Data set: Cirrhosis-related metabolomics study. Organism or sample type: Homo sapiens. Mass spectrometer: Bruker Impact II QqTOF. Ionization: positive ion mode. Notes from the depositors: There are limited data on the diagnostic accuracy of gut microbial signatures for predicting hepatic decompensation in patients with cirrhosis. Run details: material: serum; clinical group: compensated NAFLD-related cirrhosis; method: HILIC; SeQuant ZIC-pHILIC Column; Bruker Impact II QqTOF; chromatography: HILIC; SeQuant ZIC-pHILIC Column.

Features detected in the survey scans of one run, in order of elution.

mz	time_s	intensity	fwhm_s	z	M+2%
845.383	327	9.3e2	21	-	-
750.528	327	9.2e2	18	-	-
838.586	327	9.0e2	30	-	-
114.092	327	8.8e2	58	-	-
854.582	327	8.4e2	18	-	-
900.422	327	8.2e2	15	-	-
807.057	327	8.2e2	30	-	-
663.457	327	7.9e2	27	-	-
818.367	327	7.6e2	27	-	-
842.374	327	7.5e2	18	-	-
738.679	327	7.5e2	33	3	-
814.230	327	7.2e2	24	3	-
729.589	330	2.3e3	15	1	-
809.566	330	2.0e3	33	-	-
804.556	330	2.0e3	21	-	-
756.552	330	1.7e3	66	-	-
748.518	330	1.6e3	41	-	-
789.548	330	1.6e3	30	-	-
768.033	330	1.5e3	12	2	-
766.528	330	1.5e3	29	-	-
821.566	330	1.4e3	27	-	-
768.199	330	1.4e3	27	3	-
721.500	330	1.3e3	33	-	-
865.595	330	1.3e3	24	-	-
729.340	330	1.3e3	36	-	-
833.578	330	1.3e3	41	1	-
746.183	330	1.2e3	30	3	-
755.524	330	1.2e3	33	3	-
743.684	330	1.2e3	32	-	-
836.574	330	1.2e3	41	-	-
797.556	330	1.2e3	21	-	-
743.514	330	1.2e3	36	3	-
816.563	330	1.2e3	33	-	-
777.701	330	1.2e3	24	3	-
716.998	330	1.1e3	41	2	-
847.982	330	1.1e3	15	-	-
806.887	330	1.1e3	24	-	-
826.574	330	1.1e3	27	-	-
806.961	330	1.0e3	58	-	-
839.383	330	1.0e3	24	-	-
704.646	330	1.0e3	30	-	-
874.605	330	1.0e3	18	-	-
871.603	330	1.0e3	21	-	-
760.857	330	1.0e3	33	3	-
859.592	330	1.0e3	18	-	-
763.193	330	1.0e3	15	-	-
714.495	330	9.9e2	50	-	-
842.581	330	9.9e2	33	-	-
809.392	330	9.8e2	12	-	-
762.533	330	9.8e2	30	-	-
800.559	330	9.7e2	41	-	-
891.618	330	9.7e2	32	-	-
792.363	330	9.6e2	15	-	-
731.669	330	9.5e2	24	-	-
909.624	330	9.3e2	15	-	-
748.848	330	9.3e2	33	-	-
844.581	330	9.1e2	30	-	-
717.165	330	9.1e2	15	3	-
731.344	330	9.0e2	30	-	-
741.012	330	8.9e2	24	3	-
853.988	330	8.9e2	27	-	-
752.523	330	8.6e2	41	-	-
850.787	330	8.5e2	27	-	-
790.207	330	8.5e2	33	-	-
700.489	330	8.4e2	30	-	-
784.881	330	8.4e2	27	3	-
772.334	330	8.2e2	27	-	-
807.157	330	8.1e2	41	-	-
785.376	330	7.9e2	21	-	-
721.833	330	7.8e2	33	3	-
794.880	330	7.6e2	15	3	-
938.642	330	7.6e2	24	-	-
833.378	330	7.6e2	24	-	-
844.977	330	7.4e2	24	-	-
692.336	330	7.4e2	27	-	-
802.222	330	7.2e2	27	3	-
764.523	330	7.1e2	24	-	-
812.389	330	6.8e2	35	-	-
673.528	333	1.6e3	25	-	-
792.219	333	1.5e3	21	3	-
731.605	333	1.5e3	18	-	-
219.081	333	1.5e3	15	-	-
824.563	333	1.4e3	30	-	-
848.583	333	1.4e3	24	-	-
781.546	333	1.3e3	21	-	-
799.556	333	1.3e3	39	3	-
879.611	333	1.3e3	15	-	-
868.601	333	1.2e3	21	-	-
773.033	333	1.2e3	38	-	-
850.589	333	1.1e3	33	-	-
650.444	333	1.1e3	27	-	-
856.588	333	1.0e3	12	-	-
877.605	333	9.9e2	39	-	-
888.615	333	9.5e2	18	-	-
755.693	333	9.4e2	33	-	-
804.731	333	9.3e2	24	-	-
814.063	333	9.2e2	15	2	-
771.538	333	9.0e2	24	-	-
810.158	333	8.7e2	21	-	-
647.513	333	8.6e2	28	-	-
746.347	333	8.6e2	41	-	-
699.483	333	7.1e2	24	-	-
570.355	337	2.4e3	36	-	-
141.091	337	1.6e3	12	-	-
542.325	339	2.1e3	41	1	-
964.648	339	1.6e3	15	-	-
961.647	339	9.2e2	15	-	-
630.421	339	7.9e2	18	-	-
184.073	339	6.0e2	19	-	-
949.622	342	2.4e3	15	1	-
480.346	342	2.3e3	75	-	-
508.376	342	2.2e3	91	-	-
1001.660	342	1.9e3	18	-	-
508.341	342	1.9e3	59	-	-
504.310	342	1.8e3	12	-	-
540.365	342	1.4e3	33	-	-
987.643	342	1.3e3	15	-	-
438.297	342	1.0e3	16	-	-
554.394	342	8.0e2	37	-	-
452.280	345	9.2e2	38	-	-
588.379	345	6.5e2	19	-	-
206.081	345	6.3e2	12	-	-
640.354	345	6.2e2	22	-	-
550.386	348	1.1e3	50	-	-
759.932	348	6.1e2	19	-	-
549.377	348	5.2e2	22	-	-
954.580	351	4.9e2	16	-	-
167.056	354	1.4e3	16	-	-
796.455	354	5.3e2	39	-	-
644.392	356	1.6e3	27	1	-
586.357	356	1.5e3	24	1	-
629.392	356	1.2e3	16	1	-
103.112	356	1.1e3	73	-	-
79.075	356	9.8e2	100	-	-
680.476	356	6.5e2	24	-	-
84.081	356	5.6e2	53	-	-
125.071	358	1.6e3	31	-	-
560.307	358	1.3e3	24	-	-
159.048	358	1.2e3	22	-	-
584.344	358	1.1e3	21	-	-
483.362	358	1.0e3	30	-	-
496.239	358	6.8e2	36	-	-
609.396	358	6.4e2	27	-	-
699.442	358	5.7e2	22	-	-
626.356	358	4.4e2	16	-	-
121.123	361	1.2e3	51	-	-
459.251	361	9.4e2	72	-	-
197.117	361	8.0e2	63	-	-
788.614	361	8.0e2	25	-	-
299.138	361	8.0e2	19	-	-
497.236	361	7.9e2	24	-	-
744.562	361	6.1e2	19	-	-
144.065	361	6.1e2	13	-	-
834.599	361	5.0e2	21	-	-
954.588	361	4.7e2	35	-	-
632.401	364	1.8e3	12	1	-
548.368	364	1.6e3	56	-	-
615.377	364	1.1e3	19	-	-
178.072	364	6.9e2	16	-	-
614.383	367	1.7e3	14	2	-
514.266	367	1.1e3	17	-	-
809.587	367	8.8e2	90	-	-
677.551	367	5.9e2	62	-	-
500.354	367	4.7e2	17	-	-
90.055	370	1.9e3	14	-	-
114.055	373	2.3e3	14	-	-
137.047	373	6.2e2	17	-	-
412.211	373	5.2e2	11	-	-
127.076	373	1.1e3	15	-	-
504.210	373	5.6e2	17	-	-
685.427	373	5.0e2	21	-	-
481.346	373	4.5e2	25	-	-
727.435	375	5.5e2	14	-	-
154.062	378	1.3e3	10	-	-
246.207	381	1.7e3	101	-	-
276.126	381	8.1e2	18	-	-
215.128	381	7.6e2	69	-	-
580.241	384	1.2e3	20	-	-
483.366	384	1.0e3	51	-	-
194.119	384	9.1e2	25	-	-
744.553	384	5.6e2	15	-	-
554.392	384	5.3e2	13	-	-
549.376	384	4.2e2	20	-	-
209.102	387	2.0e3	10	-	-
226.129	387	1.8e3	10	-	-
162.076	387	1.7e3	46	-	-
145.050	387	1.0e3	12	-	-
205.064	387	7.3e2	29	-	-
461.294	387	5.9e2	13	-	-
732.557	390	5.7e2	32	-	-
647.512	390	5.5e2	26	-	-
569.341	393	7.5e2	17	-	-
233.149	393	7.2e2	26	-	-
315.232	393	6.8e2	23	-	-
338.340	393	5.9e2	30	-	-
530.828	393	5.3e2	21	-	-
572.363	396	1.2e3	31	2	-
571.357	396	9.4e2	30	-	-
509.377	396	6.0e2	33	-	-
257.113	398	1.4e3	12	-	-
